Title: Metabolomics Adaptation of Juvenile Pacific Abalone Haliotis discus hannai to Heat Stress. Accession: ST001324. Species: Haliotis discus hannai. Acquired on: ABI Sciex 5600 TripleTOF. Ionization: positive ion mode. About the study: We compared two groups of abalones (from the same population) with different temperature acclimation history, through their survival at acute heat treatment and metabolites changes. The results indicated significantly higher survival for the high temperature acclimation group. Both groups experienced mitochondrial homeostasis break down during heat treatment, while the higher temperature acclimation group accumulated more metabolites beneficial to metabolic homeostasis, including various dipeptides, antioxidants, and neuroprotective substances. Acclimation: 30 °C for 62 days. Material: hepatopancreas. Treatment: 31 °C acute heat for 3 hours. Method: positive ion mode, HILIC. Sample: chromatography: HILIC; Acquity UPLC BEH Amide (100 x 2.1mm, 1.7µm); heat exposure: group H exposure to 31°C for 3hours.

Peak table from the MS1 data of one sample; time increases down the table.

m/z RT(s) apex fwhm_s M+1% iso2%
282.130 353 3.1e4 3 - -
183.112 353 1.1e5 4 - -
184.132 353 4.7e4 4 12 -
359.216 353 3.2e4 4 19 -
241.154 354 6.6e5 4 10 -
244.074 355 2.4e4 4 - -
146.118 356 6.2e6 4 6 -
171.112 356 9.1e4 4 8 -
87.043 356 8.4e4 4 4 -
170.091 358 4.1e4 5 - -
302.119 358 2.4e4 4 14 -
176.127 360 1.1e5 3 9 -
844.390 360 2.2e4 3 43 15
246.132 360 3.5e4 7 - -
385.086 362 3.1e5 3 13 2
252.144 362 2.1e5 4 9 2
259.165 362 1.2e5 7 14 -
118.086 363 2.7e5 10 5 -
160.132 364 4.5e5 4 7 -
124.086 365 2.4e4 14 - -
258.110 366 6.0e6 3 8 1
280.091 366 3.1e5 5 11 3
537.192 366 1.9e5 3 18 -
104.106 366 1.1e5 3 7 -
515.210 366 7.7e4 3 - -
296.064 366 7.6e4 5 - -
362.083 366 3.5e4 3 17 -
794.291 366 2.4e4 3 - -
418.132 367 3.3e4 4 18 -
226.082 367 3.1e4 5 - -
334.106 369 2.5e4 4 20 -
449.043 369 2.2e4 3 16 -
261.144 371 2.7e4 4 - -
496.212 372 1.2e5 3 19 4
232.621 373 4.6e4 7 24 -
255.064 373 4.0e4 4 10 -
248.111 373 2.8e4 3 - -
194.101 374 1.5e5 4 7 -
291.050 374 5.1e4 4 - -
582.198 375 1.1e5 3 23 -
360.149 375 3.9e4 5 14 5
325.111 375 2.9e4 11 15 -
365.104 375 8.3e4 5 13 -
591.247 376 6.1e4 3 25 -
574.092 376 3.6e4 3 19 -
186.087 376 2.4e4 5 8 -
148.060 378 6.9e5 4 - -
130.050 378 4.7e5 4 4 -
84.044 378 3.2e5 4 3 -
102.054 378 7.2e4 4 5 -
415.094 379 1.3e5 7 13 3
311.123 379 6.3e4 3 - -
208.117 379 5.8e4 4 - -
334.106 380 1.4e5 4 14 4
372.140 380 3.2e4 3 - -
262.128 382 2.0e5 3 11 -
175.070 382 1.3e5 5 7 -
202.105 382 5.3e4 3 13 -
276.143 382 2.9e4 2 - -
1067.450 384 2.7e4 5 57 15
